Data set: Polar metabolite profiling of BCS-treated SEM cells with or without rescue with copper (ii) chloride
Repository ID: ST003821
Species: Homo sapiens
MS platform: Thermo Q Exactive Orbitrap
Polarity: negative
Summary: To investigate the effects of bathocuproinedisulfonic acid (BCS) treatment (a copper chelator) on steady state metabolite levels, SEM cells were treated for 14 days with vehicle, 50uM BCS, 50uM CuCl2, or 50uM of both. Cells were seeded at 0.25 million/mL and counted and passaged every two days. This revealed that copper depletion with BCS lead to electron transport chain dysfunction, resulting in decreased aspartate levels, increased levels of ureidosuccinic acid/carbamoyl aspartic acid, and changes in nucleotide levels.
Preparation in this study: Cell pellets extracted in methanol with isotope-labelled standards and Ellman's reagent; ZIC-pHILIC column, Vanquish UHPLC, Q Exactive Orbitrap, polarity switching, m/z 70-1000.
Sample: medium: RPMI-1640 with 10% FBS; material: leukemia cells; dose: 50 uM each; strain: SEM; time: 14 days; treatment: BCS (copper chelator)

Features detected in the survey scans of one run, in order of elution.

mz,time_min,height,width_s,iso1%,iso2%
389.064,8.41,1.7e5,6,-,-
169.000,8.41,1.5e5,12,-,-
351.038,8.43,6.4e5,12,-,-
350.041,8.43,1.3e5,13,-,-
80.965,8.44,7.5e5,13,-,-
323.043,8.44,6.0e5,15,12,-
532.996,8.44,2.1e5,18,24,-
137.024,8.44,2.0e5,24,-,-
344.978,8.44,2.0e5,18,-,-
169.016,8.44,1.9e5,19,-,-
187.098,8.44,1.9e5,16,-,-
205.160,8.44,1.5e5,15,-,-
141.019,8.44,1.4e5,11,-,-
322.047,8.44,1.4e5,17,-,-
391.069,8.44,1.3e5,13,-,-
221.030,8.44,1.1e5,12,-,-
593.961,8.46,4.0e5,13,-,-
179.020,8.46,3.5e5,22,-,-
409.079,8.46,2.5e5,11,-,-
185.082,8.46,2.2e5,19,-,-
319.067,8.46,2.0e5,20,-,-
353.009,8.46,2.0e5,12,-,-
316.981,8.46,1.7e5,10,-,-
345.047,8.46,1.1e5,15,-,-
664.120,8.49,3.6e5,11,-,-
141.980,8.49,3.3e5,13,-,-
255.015,8.49,2.8e5,11,-,-
323.079,8.49,1.6e5,9,-,-
159.066,8.49,1.5e5,16,-,-
155.035,8.49,1.3e5,12,-,-
185.118,8.49,1.3e5,12,-,-
274.481,8.49,1.0e5,8,-,-
343.052,8.51,3.2e5,15,-,-
96.970,8.51,1.7e6,10,-,-
157.014,8.51,2.6e5,12,-,-
341.052,8.51,2.5e5,18,-,-
290.088,8.51,2.3e5,9,-,-
215.033,8.51,2.2e5,13,-,-
125.024,8.51,1.5e5,10,-,-
173.046,8.51,1.2e5,8,-,-
253.057,8.51,1.1e5,16,-,-
351.074,8.53,2.7e5,10,-,-
423.077,8.53,1.0e5,11,-,-
166.054,8.54,9.7e5,22,-,-
87.045,8.54,4.5e5,28,-,-
217.083,8.54,3.7e5,10,-,-
172.958,8.54,2.7e5,15,-,-
108.996,8.54,1.9e5,15,-,-
163.062,8.54,1.7e5,15,-,-
594.963,8.54,1.7e5,18,-,-
416.947,8.54,1.6e5,15,-,-
341.036,8.54,1.5e5,8,-,-
166.015,8.54,1.4e5,12,-,-
161.046,8.54,1.0e5,11,-,-
350.078,8.54,1.0e5,8,-,-
379.089,8.56,1.7e5,15,-,-
308.068,8.56,1.4e6,6,-,-
353.054,8.56,9.2e5,9,12,-
381.085,8.56,8.8e5,6,13,-
411.095,8.56,7.6e5,6,13,-
346.992,8.56,3.6e5,7,23,-
248.973,8.56,3.0e5,12,-,-
410.100,8.56,2.4e5,9,-,-
380.089,8.56,2.1e5,6,-,-
113.024,8.56,2.1e5,18,-,-
230.986,8.56,1.9e5,28,-,-
238.978,8.56,1.9e5,9,-,-
154.947,8.56,1.7e5,9,-,-
201.113,8.56,1.7e5,19,-,-
395.083,8.56,1.6e5,10,-,-
166.999,8.56,1.4e5,6,-,-
273.025,8.56,1.4e5,19,-,-
199.134,8.56,1.3e5,13,-,-
345.996,8.56,1.3e5,6,-,-
393.085,8.56,1.2e5,4,-,-
293.068,8.56,1.2e5,6,-,-
146.025,8.56,1.2e5,12,-,-
170.046,8.56,1.0e5,8,-,-
352.057,8.58,2.4e5,16,-,-
373.099,8.58,1.3e5,13,-,-
239.060,8.59,2.6e5,18,-,-
131.035,8.59,2.2e5,21,-,-
482.132,8.59,1.8e5,9,-,-
259.977,8.59,1.8e5,19,-,-
98.025,8.59,1.7e5,21,-,-
351.055,8.59,1.7e5,7,-,-
133.087,8.59,1.5e5,15,-,-
328.015,8.59,1.5e5,7,-,-
310.103,8.59,1.4e5,10,-,-
349.040,8.59,1.2e5,6,-,-
173.118,8.59,1.0e5,6,-,-
329.073,8.60,3.7e5,18,-,-
269.014,8.61,1.3e6,35,4,-
268.018,8.61,3.5e5,27,-,-
391.089,8.61,3.5e5,14,-,-
286.003,8.61,3.2e5,7,-,-
127.040,8.61,2.1e5,16,-,-
220.147,8.61,1.7e5,5,-,-
397.080,8.61,1.3e5,3,-,-
127.076,8.61,1.2e5,13,-,-
561.098,8.61,1.2e5,8,-,-
250.145,8.61,1.2e5,16,-,-
183.103,8.61,1.1e5,15,-,-
367.069,8.63,2.0e5,13,-,-
474.146,8.63,6.2e5,7,11,-
541.099,8.63,5.8e5,13,-,-
227.202,8.63,4.4e5,378,19,-
145.051,8.63,2.7e5,28,-,-
185.155,8.63,2.3e5,19,-,-
237.124,8.63,2.0e5,21,-,-
511.112,8.63,1.6e5,6,-,-
457.044,8.63,1.3e5,9,-,-
403.111,8.63,1.2e5,7,-,-
443.048,8.63,1.2e5,7,-,-
343.033,8.63,1.1e5,9,-,-
279.036,8.63,1.1e5,6,-,-
582.995,8.63,1.1e5,9,-,-
339.247,8.65,2.6e5,3,-,-
118.051,8.66,1.3e6,13,-,-
369.046,8.66,7.9e5,13,-,-
166.075,8.66,5.7e5,15,-,-
368.089,8.66,5.2e5,10,-,-
496.128,8.66,4.1e5,7,-,-
361.099,8.66,1.5e5,7,-,-
444.974,8.66,1.5e5,3,-,-
431.104,8.66,1.3e5,15,-,-
453.021,8.66,1.2e5,9,-,-
396.024,8.68,5.1e5,10,-,-
527.104,8.68,2.2e5,11,-,-
513.108,8.68,1.3e5,12,-,-
277.944,8.68,1.1e5,8,-,-
397.110,8.68,6.6e5,8,20,-
193.035,8.68,6.4e5,16,-,-
164.015,8.68,5.7e5,12,-,-
191.037,8.68,5.1e5,21,-,-
85.029,8.68,4.9e5,10,-,-
138.986,8.68,4.5e5,56,-,-
370.088,8.68,3.5e5,9,-,-
376.128,8.68,3.3e5,13,-,-
535.084,8.68,2.8e5,12,-,-
227.020,8.68,2.7e5,4,-,-
233.030,8.68,2.0e5,3,-,-
557.075,8.68,2.0e5,13,-,-
211.001,8.68,1.9e5,9,-,-
383.082,8.68,1.9e5,6,-,-
149.010,8.68,1.8e5,21,-,-
549.084,8.68,1.7e5,13,-,-
248.034,8.68,1.5e5,4,-,-
355.034,8.70,1.8e6,7,12,-
451.022,8.70,1.3e6,10,17,-
519.104,8.70,4.4e5,9,24,-
342.128,8.70,1.6e5,13,-,-
445.121,8.70,1.1e5,10,-,-
309.916,8.71,1.0e6,7,-,-
124.023,8.71,4.2e5,77,-,-
84.770,8.71,4.2e5,13,-,-
241.217,8.71,2.4e5,15,-,-
542.103,8.71,1.7e5,7,-,-
313.057,8.71,1.5e5,10,-,-
311.911,8.71,1.4e5,3,-,-
303.072,8.71,1.4e5,16,-,-
529.996,8.71,1.4e5,4,-,-
417.052,8.71,1.3e5,15,-,-
464.991,8.71,1.1e5,6,-,-
123.061,8.73,6.8e5,12,-,-
256.236,8.73,5.1e5,26,-,-
157.087,8.73,4.2e5,281,-,-
338.914,8.73,3.7e5,6,-,-
396.970,8.73,3.6e5,10,-,-
143.071,8.73,3.4e5,491,-,-
123.009,8.73,3.1e5,53,-,-
249.171,8.73,2.6e5,7,-,-
168.008,8.73,2.4e5,12,-,-
303.035,8.73,2.2e5,3,-,-
361.056,8.73,2.2e5,15,-,-
327.058,8.73,2.0e5,3,-,-
284.268,8.73,1.8e5,11,-,-
250.145,8.73,1.8e5,3,-,-
242.176,8.73,1.8e5,25,-,-
112.986,8.73,1.6e5,53,-,-
339.041,8.75,9.6e5,11,-,-
339.117,8.75,8.8e5,10,-,-
164.986,8.76,1.8e6,9,-,-
187.022,8.76,1.5e6,18,-,-
371.019,8.76,7.8e5,15,20,-
233.155,8.76,3.1e5,28,-,-
277.145,8.76,2.7e5,43,-,-
366.970,8.76,2.0e5,3,-,-
355.075,8.76,2.0e5,10,-,-
281.249,8.76,1.8e5,49,-,-
229.959,8.76,1.4e5,6,-,-
269.249,8.76,1.3e5,12,-,-
595.938,8.76,1.2e5,9,-,-
443.048,8.76,1.1e5,15,-,-
610.177,8.78,2.6e5,8,-,-
593.942,8.78,2.5e5,14,-,-
93.035,8.78,4.1e5,613,-,-
122.025,8.78,2.3e5,52,-,-
131.054,8.78,2.3e5,7,-,-
101.004,8.78,2.0e5,6,-,-
88.004,8.78,1.9e5,90,-,-
311.062,8.78,1.5e5,3,-,-
403.110,8.78,1.4e5,10,-,-
164.774,8.78,1.4e5,6,-,-
546.957,8.80,4.2e5,12,30,20
394.912,8.80,1.0e5,71,-,-
193.014,8.81,2.9e5,9,-,-
81.046,8.81,2.3e5,137,-,-
183.103,8.81,1.7e5,37,-,-
280.983,8.81,1.7e5,17,-,-
299.880,8.81,1.5e5,3,-,-
110.991,8.81,1.4e5,18,-,-
122.991,8.81,1.2e5,15,-,-
416.946,8.81,1.2e5,9,-,-
365.995,8.81,1.2e5,9,-,-
265.164,8.81,1.1e5,6,-,-
330.980,8.81,1.0e5,4,-,-
359.036,8.81,1.0e5,6,-,-
325.998,8.81,1.0e5,6,-,-
197.022,8.83,1.3e6,12,-,-
196.025,8.83,8.3e5,9,-,-
159.066,8.83,2.0e5,61,-,-
448.123,8.83,1.5e5,9,-,-
229.987,8.83,1.4e5,4,-,-
138.015,8.83,1.2e5,7,-,-
123.902,8.83,1.2e5,6,-,-
316.117,8.83,1.1e5,6,-,-
226.049,8.85,3.1e5,10,-,-
379.050,8.85,2.1e5,7,-,-
88.040,8.85,1.7e6,10,-,-
256.096,8.85,1.7e6,10,11,-
223.046,8.85,3.8e5,14,-,-
212.002,8.85,3.5e5,16,-,-
170.008,8.85,2.3e5,15,-,-
292.072,8.85,2.3e5,7,-,-
207.051,8.85,2.1e5,9,-,-
373.099,8.85,1.4e5,8,-,-
652.070,8.85,1.2e5,9,-,-
295.047,8.85,1.1e5,25,-,-
183.030,8.85,1.1e5,9,-,-
229.083,8.85,1.0e5,10,-,-
306.052,8.87,5.6e5,24,-,-
255.992,8.87,4.8e5,9,-,-
411.095,8.87,3.9e5,13,17,-
242.080,8.87,3.7e5,9,-,-
351.093,8.87,3.7e5,11,-,-
439.149,8.88,1.1e6,9,25,-
381.085,8.88,9.4e5,9,12,-
325.059,8.88,7.9e5,20,-,-
419.064,8.88,7.8e5,12,19,-
92.047,8.88,5.3e5,12,-,-
345.068,8.88,5.0e5,17,13,-
357.068,8.88,3.1e5,11,-,-
380.089,8.88,2.8e5,9,-,-
366.057,8.88,2.8e5,13,-,-
108.996,8.88,2.3e5,149,-,-
163.062,8.88,2.0e5,19,-,-
219.071,8.88,1.9e5,9,-,-
561.970,8.88,1.8e5,11,-,-
192.988,8.88,1.8e5,6,-,-
185.118,8.88,1.7e5,151,-,-
177.092,8.88,1.4e5,36,-,-
238.065,8.88,1.2e5,7,-,-
229.047,8.88,1.1e5,9,-,-
279.053,8.88,1.0e5,19,-,-
308.051,8.90,2.5e5,18,-,-
397.080,8.90,1.3e5,11,-,-
101.024,8.90,1.6e6,9,-,-
425.094,8.90,1.6e6,10,20,6
381.111,8.90,1.0e6,8,11,-
364.057,8.90,6.2e5,13,-,-
129.092,8.90,5.4e5,522,-,-
335.061,8.90,3.3e5,19,-,-
241.035,8.90,3.1e5,14,17,-
197.046,8.90,2.3e5,12,-,-
238.978,8.90,2.0e5,11,-,-
418.068,8.90,1.7e5,17,-,-
138.002,8.90,1.7e5,53,-,-
179.035,8.90,1.6e5,12,-,-
213.041,8.90,1.5e5,40,-,-
146.025,8.90,1.5e5,31,-,-
179.056,8.90,1.5e5,9,-,-
337.095,8.90,1.4e5,6,-,-
417.987,8.90,1.4e5,15,-,-
211.025,8.90,1.2e5,13,-,-
433.080,8.92,1.3e6,10,-,-
312.037,8.92,4.1e5,12,-,-
119.035,8.93,1.1e6,16,-,-
432.084,8.93,3.5e5,10,-,-
371.047,8.93,2.5e5,12,-,-
353.090,8.93,2.4e5,12,-,-
338.017,8.93,2.3e5,18,-,-
141.019,8.93,1.5e5,56,-,-
169.051,8.93,1.5e5,12,-,-
379.069,8.93,1.2e5,10,-,-
135.045,8.93,1.2e5,28,-,-
322.084,8.93,1.1e5,15,-,-
213.150,8.93,1.0e5,7,-,-
421.062,8.95,1.0e5,10,-,-
451.073,8.95,1.0e6,8,18,-
166.054,8.95,8.4e5,142,-,-
331.556,8.95,3.3e5,10,25,-
153.019,8.95,3.2e5,36,-,-
343.068,8.95,3.0e5,18,-,-
136.040,8.95,2.9e5,13,-,-
423.078,8.95,2.8e5,13,28,-
395.083,8.95,2.5e5,16,25,-
434.083,8.95,2.1e5,10,-,-
241.012,8.95,1.9e5,10,-,-
354.992,8.95,1.4e5,16,-,-
151.025,8.95,1.3e5,31,-,-
102.028,8.95,1.2e5,6,-,-
333.027,8.95,1.2e5,39,-,-
389.053,8.95,1.1e5,19,-,-
403.070,8.95,1.1e5,7,-,-
416.101,8.97,3.9e5,21,23,-
143.108,8.98,1.4e6,173,10,-
115.076,8.98,1.1e6,161,-,-
321.081,8.98,8.1e5,17,-,-
467.085,8.98,3.1e5,20,-,-
79.957,8.98,2.5e5,12,-,-
290.055,8.98,2.0e5,13,-,-
393.067,8.98,1.9e5,8,-,-
384.060,8.98,1.5e5,9,-,-
333.083,8.98,1.5e5,8,-,-
130.999,8.98,1.4e5,19,-,-
415.106,8.98,1.3e5,15,-,-
109.029,8.98,1.2e5,13,-,-
167.035,8.98,1.0e5,13,-,-
271.004,9.00,1.7e6,12,4,-
217.035,9.00,1.6e6,13,8,-
133.014,9.00,1.3e6,37,-,-
499.051,9.00,4.6e5,8,11,17
96.977,9.00,3.1e5,564,-,-
237.124,9.00,2.1e5,76,-,-
286.978,9.00,1.8e5,12,-,-
343.042,9.00,1.5e5,12,-,-
624.069,9.00,1.4e5,9,24,34
251.018,9.00,1.3e5,9,-,-
141.092,9.00,1.3e5,13,-,-
249.022,9.02,1.1e6,10,-,-
521.033,9.02,2.4e5,8,16,17
277.037,9.02,1.1e5,21,-,-
168.043,9.03,1.1e6,15,-,-
295.885,9.03,4.8e5,46,11,85
215.020,9.03,4.6e5,62,-,-
261.062,9.03,4.5e5,12,-,-
294.055,9.03,2.4e5,20,-,-
164.000,9.03,1.9e5,9,-,-
171.041,9.03,1.3e5,9,-,-
199.134,9.03,1.1e5,34,-,-
519.979,9.05,2.7e5,15,-,-
273.000,9.05,1.5e5,13,-,-
418.001,9.05,1.2e5,9,-,-
456.087,9.05,3.4e5,13,-,-
543.015,9.05,1.0e5,9,-,-
397.024,9.07,1.2e5,13,-,-
475.003,9.07,1.0e5,13,-,-
121.029,9.08,1.7e6,239,-,-
351.038,9.08,2.2e5,25,-,-
165.033,9.08,1.9e5,19,-,-
343.052,9.08,1.8e5,10,-,-
288.040,9.08,1.7e5,6,-,-
355.052,9.08,1.5e5,12,-,-
72.993,9.08,1.2e5,19,-,-
254.997,9.08,1.2e5,15,-,-
93.001,9.08,1.1e5,9,-,-
471.071,9.10,3.6e5,7,17,-
338.062,9.10,2.4e5,22,-,-
345.083,9.10,2.2e5,11,-,-
327.057,9.10,1.9e5,9,-,-
266.999,9.10,1.8e5,9,-,-
369.004,9.10,1.3e5,9,-,-
155.072,9.10,1.1e5,10,-,-
292.059,9.12,5.6e5,7,-,-
335.095,9.12,1.7e5,18,-,-
346.992,9.13,7.8e5,24,-,-
349.078,9.13,6.6e5,18,17,-
307.031,9.13,3.5e5,12,25,-
309.047,9.13,2.0e5,38,-,-
309.083,9.13,1.7e5,16,-,-
207.051,9.13,1.6e5,15,-,-
183.018,9.13,1.2e5,10,-,-
313.041,9.13,1.1e5,30,-,-
424.970,9.13,1.1e5,22,-,-
253.036,9.13,1.1e5,13,-,-
303.045,9.13,1.1e5,28,-,-
142.015,9.13,1.0e5,21,-,-
333.092,9.15,1.2e5,8,-,-
242.067,9.15,1.4e6,30,14,-
313.113,9.15,6.8e5,7,11,-
187.025,9.15,6.6e5,10,-,-
305.032,9.15,2.7e5,13,-,-
146.059,9.15,2.5e5,10,-,-
319.067,9.15,2.4e5,18,-,-
181.992,9.15,1.7e5,79,-,-
787.122,9.15,1.7e5,7,-,-
109.041,9.15,1.7e5,10,-,-
143.035,9.15,1.6e5,65,-,-
125.036,9.15,1.4e5,10,-,-
